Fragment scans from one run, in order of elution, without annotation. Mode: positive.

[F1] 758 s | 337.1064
ProductMz;relative abundance [%]
93.0749;10.8
218.9102;11.2
276.0093;6.7
288.8474;6.7
289.8610;5.4
296.8594;11.2
316.9196;8.3
335.1816;16.2
337.1038;100.0

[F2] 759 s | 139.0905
ProductMz;relative abundance [%]
97.0769;19.0
115.9663;41.9
116.9728;51.4
121.0763;52.4
133.9794;21.0
139.0914;100.0

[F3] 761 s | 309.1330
ProductMz;relative abundance [%]
80.9482;5.4
90.9768;13.9
174.8989;10.8
208.1049;7.6
214.8769;13.0
216.0443;10.8
238.9144;9.4
244.9366;7.6
253.0626;11.7
254.8700;13.0
267.1836;10.8
268.2869;9.4
269.0786;8.5
270.2854;6.7
307.1656;13.0
309.1333;100.0

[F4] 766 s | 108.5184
ProductMz;relative abundance [%]
98.0121;9.6
98.5113;27.0
99.5138;40.0
108.5180;100.0

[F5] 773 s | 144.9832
ProductMz;relative abundance [%]
117.9767;8.7
119.9773;7.3
121.9365;5.8
121.9683;100.0
123.9660;10.1
128.0382;4.8
135.9935;2.5
137.9882;4.3
144.9819;67.3

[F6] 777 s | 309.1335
ProductMz;relative abundance [%]
80.9469;7.6
82.9466;10.3
126.1317;7.6
138.9132;10.3
140.9082;7.6
155.0239;6.9
162.9040;8.8
191.0822;7.6
204.0789;11.5
223.0824;8.8
225.1169;7.3
240.0691;8.8
250.2587;12.2
254.8717;8.8
307.2791;9.5
309.1331;100.0

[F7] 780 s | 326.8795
ProductMz;relative abundance [%]
96.9199;23.5
122.9361;24.5
144.0598;28.6
158.9639;38.8
171.0848;37.7
192.8766;27.6
210.8847;25.5
212.8788;26.5
220.8781;37.7
228.8987;37.7
230.8920;55.1
233.9038;63.3
235.8914;25.5
238.8806;46.9
239.0786;41.8
243.8919;60.2
244.8870;37.7
245.8793;29.6
251.1192;34.7
251.9134;29.6
259.0975;31.6
261.8948;99.0
262.9123;48.0
263.8944;79.6
278.0457;29.6
279.9099;100.0
281.8999;57.2
285.1124;42.8

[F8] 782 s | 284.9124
ProductMz;relative abundance [%]
117.9609;6.9
120.0712;8.0
127.1287;8.8
153.1358;10.2
215.8914;6.9
220.8671;10.9
228.8948;47.8
230.8789;9.5
231.9084;7.7
233.8923;6.9
234.1642;9.5
235.9012;14.2
238.8799;19.7
243.0052;6.9
243.8870;13.5
246.9087;17.5
247.2310;9.1
256.8908;7.3
261.8949;100.0
262.0546;10.2
262.8879;17.9
263.8897;25.9
279.8694;12.0
279.9117;86.9
280.9089;15.0
281.9072;26.3
282.8102;8.0
283.2003;9.1

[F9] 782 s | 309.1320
ProductMz;relative abundance [%]
82.9453;8.5
107.9597;7.0
140.0294;8.8
184.8908;9.2
214.1067;7.0
220.8919;9.9
237.1121;7.0
258.9764;5.5
265.1231;13.2
290.2179;6.6
307.1282;12.1
307.1565;22.4
309.1313;100.0

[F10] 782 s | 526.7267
ProductMz;relative abundance [%]
90.9744;11.3
159.9746;10.8
190.9050;100.0
191.9021;18.2
192.8995;21.2
208.9152;58.4
231.9282;8.2
252.8893;10.4
255.1644;9.5
264.0234;10.4
281.8600;15.1
281.9634;13.0
288.8506;10.0
290.8356;8.7
313.1039;10.0
324.7768;15.6
324.8059;11.7
326.9507;10.8
331.0026;8.7
343.9467;10.0
348.8559;10.8
357.0455;10.0
361.0329;10.0
361.1491;9.1
384.7363;8.7
432.7447;16.5
470.0135;10.4
495.7062;8.7

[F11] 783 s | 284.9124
ProductMz;relative abundance [%]
99.1169;10.5
116.9724;10.1
145.0767;12.0
203.8941;14.5
210.8851;23.2
215.8911;24.6
220.8770;12.3
226.8739;12.7
228.8936;9.8
230.8686;17.4
230.8951;19.2
233.9052;24.6
235.8292;9.8
235.8891;11.6
238.8804;22.5
243.9003;11.2
246.9076;13.0
251.9142;32.3
252.2285;9.8
256.8952;18.5
258.8884;12.7
261.8947;100.0
262.8987;12.7
263.8927;25.7
279.9010;26.4
281.9034;34.4
283.1557;10.5
283.2842;12.3

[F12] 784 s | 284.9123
ProductMz;relative abundance [%]
80.9490;15.2
82.9448;7.8
126.9655;7.8
208.8906;10.5
212.8815;10.5
214.1254;7.8
216.9222;7.8
220.8725;25.7
220.9105;8.9
228.8956;14.0
233.9077;21.0
234.8999;9.7
235.9180;13.6
238.8815;19.1
253.9070;8.2
256.8645;10.5
256.8928;16.3
257.8923;8.9
258.8861;13.2
261.8983;100.0
265.2582;10.1
267.1477;15.2
279.9087;64.2
279.9790;8.6
281.9016;21.0
283.1117;20.2
283.1589;15.6
283.2846;10.5

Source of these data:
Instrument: maXis 4G
Study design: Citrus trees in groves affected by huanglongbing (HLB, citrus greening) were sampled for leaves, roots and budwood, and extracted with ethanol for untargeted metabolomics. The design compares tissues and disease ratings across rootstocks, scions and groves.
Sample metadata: run type: blank
Title: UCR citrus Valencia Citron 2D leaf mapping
